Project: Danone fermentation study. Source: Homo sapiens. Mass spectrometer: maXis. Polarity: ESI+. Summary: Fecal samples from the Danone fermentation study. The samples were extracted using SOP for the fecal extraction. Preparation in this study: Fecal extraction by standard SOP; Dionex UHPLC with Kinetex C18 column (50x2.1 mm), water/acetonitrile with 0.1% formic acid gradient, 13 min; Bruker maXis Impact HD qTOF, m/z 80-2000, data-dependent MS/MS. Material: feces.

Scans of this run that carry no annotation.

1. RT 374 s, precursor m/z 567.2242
m/z	Rel. Int.
143.0834	7
222.8796	6
241.2201	10
254.0667	7
289.1852	8
294.9505	6
309.1667	6
317.2114	7
317.2490	6
336.2564	6
347.1161	9
348.1133	10
389.2353	6
523.3474	9
529.8431	9
537.0071	6
540.3134	7
562.9614	6
563.8533	8
564.3410	7
565.3845	8
567.2205	100

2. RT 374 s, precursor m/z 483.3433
m/z	Rel. Int.
89.0578	83
115.0793	70
125.0978	47
137.1346	64
145.1066	79
169.1037	49
172.0957	51
187.0890	72
189.1642	49
191.1789	92
200.1523	51
247.0994	47
247.1658	66
287.1430	49
291.2397	53
335.2800	58
339.2613	47
359.2064	77
411.2263	100
437.3314	89
480.3422	72
481.3362	66

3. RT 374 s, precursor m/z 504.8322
m/z	Rel. Int.
80.0544	41
89.0609	45
109.0975	40
123.0410	39
133.0849	62
141.0928	34
144.0771	35
177.1122	34
193.0793	43
199.1255	40
254.1421	38
271.1581	35
333.2267	37
355.0120	39
433.1887	38
456.2015	39
460.9333	38
496.8134	38
501.7895	45
502.3256	56
503.3058	100
504.8365	35

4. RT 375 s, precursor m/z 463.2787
m/z	Rel. Int.
85.1016	11
87.0467	9
89.0575	11
117.0911	10
137.0982	9
145.1021	8
158.1040	10
163.1459	9
166.0839	10
177.1697	9
190.1201	14
199.1273	16
200.9543	8
213.1287	9
265.1644	8
276.9985	9
283.1769	8
351.2209	11
382.3251	9
461.2946	9
461.3848	10
463.2831	100

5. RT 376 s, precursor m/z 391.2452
m/z	Rel. Int.
81.0709	10
123.1196	6
166.0622	7
167.0606	13
195.1228	5
200.8927	5
227.1429	11
301.2214	6
321.0908	8
322.9179	5
331.1733	5
364.9895	7
370.1707	7
371.2184	8
389.2571	29
391.2439	100

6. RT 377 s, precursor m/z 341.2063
m/z	Rel. Int.
81.0701	6
91.0528	10
105.0334	30
106.1419	9
108.0890	6
114.0927	9
132.0211	14
163.0724	74
164.9357	8
182.0822	12
197.9554	8
220.8885	9
251.9214	7
268.2060	8
306.8649	6
307.2646	9
312.9049	6
322.2200	11
322.2555	8
323.2542	9
339.1083	51
341.2069	100

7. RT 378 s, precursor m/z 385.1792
m/z	Rel. Int.
120.9889	6
139.0641	4
150.9702	3
169.1213	5
177.1157	10
187.1125	5
201.0436	6
211.9450	4
213.1632	5
239.1817	4
282.1178	5
283.0205	3
284.8871	5
296.2480	5
300.3016	4
342.2070	3
344.4200	5
360.2398	4
366.2740	4
370.3247	4
374.2053	4
385.1770	100

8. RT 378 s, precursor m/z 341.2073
m/z	Rel. Int.
87.1001	7
105.0312	21
105.0923	6
163.0753	54
175.0090	5
220.2574	8
223.0990	7
249.1684	5
256.0101	5
276.0885	8
293.1306	5
301.1422	5
303.0573	9
323.1958	8
324.3235	11
325.2093	7
327.1943	5
339.1050	21
341.2036	100

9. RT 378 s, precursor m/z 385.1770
m/z	Rel. Int.
89.0589	3
138.9299	3
231.1743	3
287.1379	2
315.2029	3
336.9007	3
360.2373	3
371.2003	2
373.9547	3
385.1772	100

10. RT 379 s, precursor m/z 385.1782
m/z	Rel. Int.
89.0611	1
109.0974	1
133.1033	1
134.1084	2
161.0086	1
164.1093	2
233.9944	2
256.2146	1
270.0700	2
301.1387	1
326.2470	1
329.2038	2
339.2134	1
342.2186	2
343.2162	2
359.2285	2
360.2230	1
361.2210	1
383.2193	3
383.2690	1
383.3075	2
385.1793	100

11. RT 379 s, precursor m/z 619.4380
m/z	Rel. Int.
164.9261	4
173.0967	4
193.1676	4
247.1961	4
302.8614	3
309.0113	3
319.2224	5
337.1125	7
338.1120	3
343.2168	4
365.1585	5
386.1774	3
410.2238	4
488.2886	5
489.1270	3
570.6516	4
578.3589	4
585.3739	4
617.3669	12
617.4207	33
617.8736	6
619.4380	100

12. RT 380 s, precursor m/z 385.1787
m/z	Rel. Int.
162.9267	2
180.0708	3
185.0095	2
201.1582	2
269.1060	2
276.0039	2
293.2165	2
309.9757	2
334.9838	4
342.2149	2
373.9462	3
379.0638	2
383.1997	3
383.2569	2
385.1759	100

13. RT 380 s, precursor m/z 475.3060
m/z	Rel. Int.
85.1015	9
89.0555	5
133.0837	11
146.1055	5
155.0937	7
165.0859	7
166.0862	14
177.1095	8
179.9867	6
217.1262	5
221.1068	5
286.2654	5
298.1647	6
373.7119	5
379.2446	6
381.0448	7
402.2258	6
454.1742	10
472.8283	5
473.2226	9
473.3427	76
475.3074	100

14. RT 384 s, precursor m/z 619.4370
m/z	Rel. Int.
102.0675	1
117.0891	1
232.1390	1
276.1537	1
323.2452	1
325.6768	1
337.1012	1
425.3033	1
435.2143	1
481.2704	1
486.3772	1
505.3047	1
518.3948	1
535.3428	1
559.2823	1
602.3154	1
603.7344	1
615.0212	1
616.5040	1
617.1785	1
617.4215	13
619.4401	100

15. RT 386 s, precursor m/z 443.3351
m/z	Rel. Int.
83.0877	2
85.1013	1
89.0583	2
125.0583	1
133.0884	1
144.0780	1
151.1002	1
166.0899	1
188.0958	1
232.1249	1
257.1960	1
292.8846	1
343.2295	1
375.7563	1
385.1778	1
406.0548	1
408.7570	1
409.2558	1
419.1626	1
428.7419	1
441.3165	16
443.3346	100

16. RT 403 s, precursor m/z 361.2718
m/z	Rel. Int.
82.9405	1
90.9782	4
118.9603	1
119.0843	2
126.0444	4
137.0615	2
142.0799	2
163.0615	3
164.0744	3
169.1002	1
183.1170	3
199.1291	3
216.9148	1
229.0479	2
233.0848	2
243.0984	2
288.1382	2
317.0300	2
321.2735	2
327.2241	2
358.7654	2
361.2723	100

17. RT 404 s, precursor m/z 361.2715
m/z	Rel. Int.
141.9836	7
158.9619	4
163.0541	6
163.0751	5
164.0672	6
166.0746	4
169.0927	8
186.8912	5
226.9545	7
239.1824	8
255.0126	4
342.3531	4
359.2609	5
361.2727	100

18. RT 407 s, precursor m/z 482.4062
m/z	Rel. Int.
89.0607	17
90.0628	3
133.0848	25
177.1120	14
183.2175	2
219.1828	2
283.1748	36
284.1790	13
315.2816	3
365.0692	2
421.3503	3
465.3034	3
465.3787	100
466.3810	26
467.3860	10
482.4082	48

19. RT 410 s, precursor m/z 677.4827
m/z	Rel. Int.
107.9173	2
164.9278	3
192.1840	2
219.0565	2
272.0921	2
290.8124	2
303.2285	2
307.2553	2
337.1046	19
338.1033	2
345.0311	2
355.2819	3
365.1359	25
366.1407	7
401.2306	2
497.2590	2
518.4421	2
577.1142	2
619.4280	2
670.9387	2
675.4355	2
677.4790	100

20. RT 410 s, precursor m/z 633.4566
m/z	Rel. Int.
186.9167	2
226.9533	2
317.0681	2
337.0763	2
337.1057	2
344.1877	2
352.9912	2
409.1262	2
410.1290	2
458.3114	2
506.0764	2
513.3275	2
573.3984	2
575.4113	2
616.4180	2
629.2487	2
630.2346	3
631.0894	3
631.2532	3
631.4089	3
631.4457	5
633.4524	100

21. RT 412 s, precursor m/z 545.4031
m/z	Rel. Int.
137.0511	2
159.1070	1
188.9271	1
223.1470	2
244.8904	1
265.1417	1
270.2804	1
283.2290	2
337.1105	4
369.2057	1
389.8809	2
425.3536	2
432.2542	1
525.4264	2
541.5560	2
542.4241	2
543.2865	2
543.3253	2
543.3749	4
543.4152	2
543.4512	2
545.4026	100

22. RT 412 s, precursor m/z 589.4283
m/z	Rel. Int.
90.9771	1
136.1218	2
137.0030	2
140.0690	2
155.1132	2
164.9308	2
338.1004	1
388.3275	1
397.3408	1
416.2394	2
447.2359	1
473.2694	1
495.3127	2
501.0097	1
524.8571	2
570.4152	1
571.4301	2
586.3726	2
586.4744	2
587.2866	2
587.3305	1
589.4294	100

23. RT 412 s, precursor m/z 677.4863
m/z	Rel. Int.
144.9821	3
155.1093	4
161.0839	3
164.9263	3
177.1060	2
179.1017	4
236.0897	3
248.0632	2
256.9653	3
335.1719	4
337.0304	3
337.1073	11
338.1067	3
365.1379	44
366.1356	10
431.2210	2
468.3538	3
501.3597	4
656.7451	3
669.0604	2
675.4781	3
677.4818	100

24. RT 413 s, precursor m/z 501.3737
m/z	Rel. Int.
158.9628	1
160.0920	2
187.8360	1
196.9544	2
199.8832	2
226.9516	7
266.9191	1
273.1832	3
286.1441	2
316.8839	2
362.9383	3
378.0708	2
379.2021	1
380.1369	1
414.9959	1
445.2853	2
445.4088	2
460.9425	1
498.3437	1
498.4158	1
499.3738	35
501.3775	100

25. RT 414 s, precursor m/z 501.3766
m/z	Rel. Int.
80.9497	1
147.0787	2
161.1339	1
164.9326	1
169.0888	1
226.9454	4
244.1288	1
260.8554	2
273.1807	2
306.0136	1
357.2870	1
383.1925	1
427.3163	1
430.9208	1
441.3096	1
443.3394	1
482.3070	1
493.3519	2
498.3196	1
498.8107	2
499.3761	24
501.3752	100

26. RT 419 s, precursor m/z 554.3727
m/z	Rel. Int.
90.9752	3
117.0939	3
123.1213	2
127.0835	3
173.1147	2
175.1347	5
215.1455	3
216.9283	2
234.1755	3
242.2851	2
271.1534	2
273.6953	2
288.0015	2
350.0646	2
411.3379	2
432.3159	3
495.3504	2
535.3929	3
545.4286	3
550.9512	2
552.0797	2
554.3735	100

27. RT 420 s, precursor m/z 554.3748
m/z	Rel. Int.
90.9754	3
113.1332	4
128.9510	3
177.1063	3
182.8029	4
198.8431	4
238.8805	3
302.2160	5
337.1068	3
410.3427	3
422.8794	4
473.3654	4
478.3438	3
507.3501	3
521.8066	3
524.2976	3
538.3535	3
551.0163	5
551.2651	11
551.3843	3
551.6453	4
554.3729	100

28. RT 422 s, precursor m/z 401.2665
m/z	Rel. Int.
123.1187	4
164.9296	4
165.1593	5
192.0600	4
200.0832	5
201.1610	4
206.8965	4
231.2150	6
260.1273	4
283.2567	5
289.2991	6
311.2821	4
315.3092	5
333.0517	6
398.2960	3
399.2013	5
399.2570	9
399.3092	64
401.2688	100

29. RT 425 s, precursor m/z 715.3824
m/z	Rel. Int.
337.1046	100
338.1095	15
401.2665	12
402.2648	3

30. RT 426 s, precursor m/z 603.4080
m/z	Rel. Int.
123.1110	9
164.9355	8
173.1163	7
222.8863	7
225.1119	7
226.9153	9
255.1718	7
261.1043	8
337.3124	11
365.1447	11
390.3790	7
396.8864	10
402.2884	8
464.7951	8
486.8850	10
545.4140	8
556.8589	9
600.3943	10
601.3342	9
601.3818	28
601.4225	9
603.4083	100

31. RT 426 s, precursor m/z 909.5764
m/z	Rel. Int.
161.1326	4
164.9335	5
166.9075	4
226.9521	5
252.9726	4
262.8716	4
348.1992	8
453.2544	5
491.2952	6
529.0082	4
579.2571	7
585.3804	4
591.9680	6
637.2519	5
777.8385	5
863.5729	9
864.5356	5
864.5911	9
905.6461	6
906.6544	6
907.5416	8
909.5762	100

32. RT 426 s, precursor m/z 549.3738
m/z	Rel. Int.
89.0592	5
105.0684	4
115.0800	5
116.0749	5
142.0395	4
142.0589	5
165.0635	4
171.0582	5
189.1281	4
201.1138	4
206.1321	5
337.0979	11
338.1103	4
494.1486	4
535.4402	4
545.4053	6
546.3086	9
546.4063	100
547.3599	13
547.3958	20
547.4975	4
549.3763	53

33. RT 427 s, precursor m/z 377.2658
m/z	Rel. Int.
83.0462	10
85.0292	6
107.0490	8
113.0613	7
135.0991	6
135.1222	8
149.0589	10
161.0933	6
174.9376	8
195.0396	7
206.1582	7
219.2033	6
275.0032	8
280.9684	6
298.1917	9
301.2572	31
319.2659	24
335.2706	10
358.2570	10
361.2673	8
375.2484	8
377.2622	100

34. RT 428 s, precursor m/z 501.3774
m/z	Rel. Int.
89.0593	1
151.0748	1
157.0950	2
226.9509	2
233.0795	1
240.1143	1
288.8612	1
327.2218	1
329.2621	1
337.1086	1
352.9095	1
398.0920	1
418.4122	2
419.9742	2
424.2029	2
431.2686	2
451.4609	1
484.3622	2
498.2742	4
498.3506	2
499.3710	12
501.3762	100

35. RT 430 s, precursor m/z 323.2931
m/z	Rel. Int.
80.9493	39
83.0883	100
87.0448	47
107.0838	39
113.0603	69
121.1037	66
122.1055	44
125.0337	48
127.0738	47
135.0864	39
135.1172	53
186.9082	52
305.2743	27
321.2308	37

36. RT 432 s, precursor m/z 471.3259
m/z	Rel. Int.
83.0070	5
163.1436	6
165.1307	5
173.1287	5
175.1478	5
185.0074	5
200.9539	9
211.1126	5
235.1712	7
249.2554	5
251.0693	7
252.0560	6
307.1176	8
333.8603	6
336.9109	5
343.2278	5
363.1685	9
419.2424	9
437.2441	5
438.3504	5
469.3142	6
471.3299	100

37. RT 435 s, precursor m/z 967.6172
m/z	Rel. Int.
158.9662	4
204.1311	5
225.1613	4
226.9243	6
243.1296	6
246.8592	4
410.8019	4
418.8173	5
435.3393	4
472.1477	6
565.1279	5
616.4151	4
649.4048	5
863.5518	10
864.5527	4
865.5775	5
914.6635	6
921.6379	14
922.6048	8
941.6239	4
963.6561	9
967.6169	100

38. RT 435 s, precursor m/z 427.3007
m/z	Rel. Int.
107.0870	3
121.0980	3
139.1429	4
143.0851	3
147.1181	4
152.9773	3
187.1480	5
215.1228	3
223.1997	5
224.0128	4
225.0995	3
226.9575	3
249.1716	4
272.2498	5
286.0828	3
330.1803	3
361.1931	3
362.9296	3
393.3419	4
411.3685	3
427.3018	100

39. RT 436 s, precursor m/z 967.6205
m/z	Rel. Int.
193.0454	5
246.8836	4
257.8983	5
403.0435	4
403.2832	6
523.0966	5
523.8052	4
554.8066	4
587.4068	4
609.3218	4
817.5628	4
836.4766	4
864.5591	4
910.4711	4
921.6195	11
922.6271	8
923.6187	4
963.5146	4
963.6699	10
965.2402	4
965.6653	4
967.6199	100

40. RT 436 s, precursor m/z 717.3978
m/z	Rel. Int.
90.9763	4
223.1328	4
226.9538	5
228.8212	4
230.1097	3
247.8276	5
304.6940	5
308.2930	4
337.1036	100
338.1086	32
339.1065	7
365.1340	4
403.2839	21
404.2713	7
404.3101	3
409.2784	4
456.3122	4
601.9489	4
713.4369	4
715.0449	3
715.4645	7
715.5256	4

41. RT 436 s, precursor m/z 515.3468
m/z	Rel. Int.
91.9805	34
101.0718	25
161.0163	25
329.2894	28
338.1080	25
344.0523	26
347.2207	22
379.2778	21
397.2702	36
397.6741	30
412.3146	30
429.2216	22
438.3111	22
454.3524	22
469.3062	24
497.3657	24
512.3729	33
512.5055	31
513.2352	22
513.3130	58
513.3647	100
513.5024	23

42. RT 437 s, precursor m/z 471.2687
m/z	Rel. Int.
403.2814	100
404.2829	19
405.2934	5
441.2964	2
469.3370	4

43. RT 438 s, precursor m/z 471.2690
m/z	Rel. Int.
403.1207	3
403.2827	100
404.2862	27

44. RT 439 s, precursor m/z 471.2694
m/z	Rel. Int.
79.0554	2
99.0434	2
291.2171	2
291.9304	3
387.6948	3
403.2803	100
403.9329	2
404.2855	22
415.3540	2
469.3354	5

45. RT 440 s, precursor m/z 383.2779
m/z	Rel. Int.
87.0483	6
95.0849	7
97.1013	7
109.0916	6
121.0930	5
127.1124	6
133.1052	6
134.1031	6
163.1496	6
175.1469	6
187.1376	6
191.1841	6
195.1023	5
219.1982	5
221.1948	10
263.2351	6
268.8737	7
303.2654	9
312.1944	5
365.3069	6
381.1321	6
383.2764	100

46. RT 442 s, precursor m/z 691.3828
m/z	Rel. Int.
127.0829	7
132.9916	3
215.1285	4
226.9552	10
230.9308	3
304.2693	3
309.1989	4
337.1043	100
338.0510	4
338.1124	22
339.1147	3
345.2784	4
377.2564	9
378.2715	3
416.7968	3
489.8973	5
585.2504	5
591.4061	3
647.8723	3
656.8904	3
683.3519	3
689.4468	7

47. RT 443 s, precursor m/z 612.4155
m/z	Rel. Int.
80.9521	5
117.0910	6
138.0638	4
138.9641	7
175.1084	3
186.9161	6
283.2612	4
302.2003	4
336.0532	4
394.7563	4
430.3704	4
456.1414	4
496.2846	5
572.8292	5
575.3615	7
575.8275	5
604.6440	5
609.3370	5
609.4010	7
609.9277	10
610.2210	4
612.4149	100

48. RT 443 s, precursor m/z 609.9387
m/z	Rel. Int.
85.1015	25
132.9876	24
186.9162	31
200.9634	38
226.9542	25
277.9282	33
291.2138	35
297.0512	27
336.9158	25
337.0978	45
402.2204	38
409.2683	24
412.3666	24
429.3728	28
465.2931	31
485.3438	27
516.4103	25
567.9910	24
607.2747	28
607.3884	24
608.3293	55
608.3764	100

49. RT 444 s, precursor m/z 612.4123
m/z	Rel. Int.
115.0795	2
117.0916	5
123.0425	2
128.9477	3
175.1354	4
186.1089	2
215.1414	4
227.1719	2
273.2101	2
291.2261	2
403.3333	3
563.3816	2
575.8116	3
577.0463	2
578.3700	2
608.8777	8
609.3801	3
609.4282	3
609.9555	3
610.3458	4
610.4354	7
612.4149	100

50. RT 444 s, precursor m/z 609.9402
m/z	Rel. Int.
117.0932	78
137.1049	48
164.9330	34
175.0623	35
183.2177	38
200.9254	42
200.9521	48
311.1786	45
313.2407	45
329.1882	34
336.9209	49
337.1081	55
397.2687	32
401.3446	39
429.3769	35
545.3568	34
553.4271	39
584.1613	38
585.6937	36
601.4290	36
601.9482	45
608.3722	100

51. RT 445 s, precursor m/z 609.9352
m/z	Rel. Int.
95.0477	38
113.1270	33
117.0897	100
134.9984	29
144.0802	48
175.1286	29
195.1016	29
233.1741	37
244.1605	43
318.9040	29
338.1053	40
383.2762	40
393.3478	29
404.8983	32
467.3089	32
471.3349	38
505.8173	29
510.6146	43
516.2271	43
598.3909	33
601.4250	29
601.9547	71

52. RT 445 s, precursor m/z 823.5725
m/z	Rel. Int.
85.0994	9
97.0095	9
186.9153	8
222.9754	7
226.9524	12
243.9403	7
337.1220	10
367.2748	9
400.9084	8
405.0327	14
513.3495	8
579.5315	7
670.4363	9
742.5281	9
816.8710	8
819.5064	30
819.6450	8
819.9636	7
820.5383	13
820.5818	14
821.5054	14
823.5775	100

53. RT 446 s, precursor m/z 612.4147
m/z	Rel. Int.
117.0896	7
121.0615	2
142.9379	2
175.1283	3
177.1163	2
215.1507	2
226.9463	2
244.1761	2
273.1706	3
306.8699	2
447.2898	4
448.2675	2
513.5688	2
575.3406	3
577.2205	2
592.0748	2
608.8470	2
609.3919	4
609.4427	3
609.9269	2
610.3509	3
612.4158	100

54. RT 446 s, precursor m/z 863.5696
m/z	Rel. Int.
111.1133	5
117.1521	7
177.1123	5
184.0668	4
226.9500	13
322.8893	5
390.8582	6
410.8584	6
421.2404	4
452.9329	5
521.3289	5
617.4898	5
631.3781	5
679.3451	6
743.7621	4
817.5726	8
817.9891	8
818.5831	5
860.5729	13
861.5602	8
862.0027	5
863.5721	100

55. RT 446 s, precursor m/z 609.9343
m/z	Rel. Int.
117.0862	67
123.0831	52
157.1024	48
175.1254	54
200.9469	57
203.0649	45
311.2945	37
313.1883	39
337.0903	61
350.9962	37
391.2625	55
411.3683	48
420.1912	40
427.3034	37
429.3727	48
565.3392	42
605.1013	51
607.3470	54
607.4285	100
608.3251	54
608.3690	94
609.9326	51

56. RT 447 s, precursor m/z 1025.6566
m/z	Rel. Int.
87.0440	13
133.0831	5
150.1241	5
200.9527	11
238.9283	5
304.0729	11
385.0108	6
477.2798	6
506.7650	6
517.7972	6
569.3032	5
615.5983	7
620.8304	6
661.8624	5
674.6334	6
707.4523	5
756.8533	5
835.5903	6
979.6581	8
980.6555	12
1022.7186	5
1025.6619	100

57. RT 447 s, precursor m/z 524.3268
m/z	Rel. Int.
87.0447	6
109.1024	8
121.9676	9
165.1260	9
188.0893	12
195.0999	8
200.1268	8
217.0973	8
227.1309	9
258.1644	20
311.2602	8
317.9223	10
337.2713	11
355.2907	7
421.3709	8
427.0184	10
479.3506	8
479.9425	9
483.3070	9
522.3677	11
522.5983	11
524.3262	100

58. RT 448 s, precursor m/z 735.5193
m/z	Rel. Int.
169.0271	6
188.9553	6
206.9727	6
243.1229	8
311.2167	7
336.9298	7
337.1039	12
346.8608	8
361.0086	7
394.7843	7
426.7749	8
458.2726	6
560.3741	9
576.7750	11
597.3327	9
611.4152	7
653.2613	6
687.8546	6
689.4374	7
729.4498	7
732.5223	7
735.5281	100

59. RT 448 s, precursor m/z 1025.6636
m/z	Rel. Int.
87.0441	3
88.0499	3
158.9639	3
195.1198	4
226.9633	6
255.1625	3
261.1511	3
299.0223	3
379.9604	4
495.2839	3
551.3028	3
623.3269	3
683.4679	3
934.6613	3
979.6636	14
980.6583	6
982.7985	4
1006.1999	3
1021.6998	9
1022.6625	3
1023.6960	3
1025.6597	100

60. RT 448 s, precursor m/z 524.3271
m/z	Rel. Int.
81.0729	7
87.0424	7
109.0983	6
118.0932	8
184.8928	10
191.1799	7
216.9257	6
269.2079	6
312.2791	8
320.1889	11
336.1544	9
337.0847	6
361.8845	7
390.8641	6
394.3331	6
422.1360	8
479.0279	7
481.3630	7
502.3198	7
522.3264	7
522.5906	12
524.3239	100
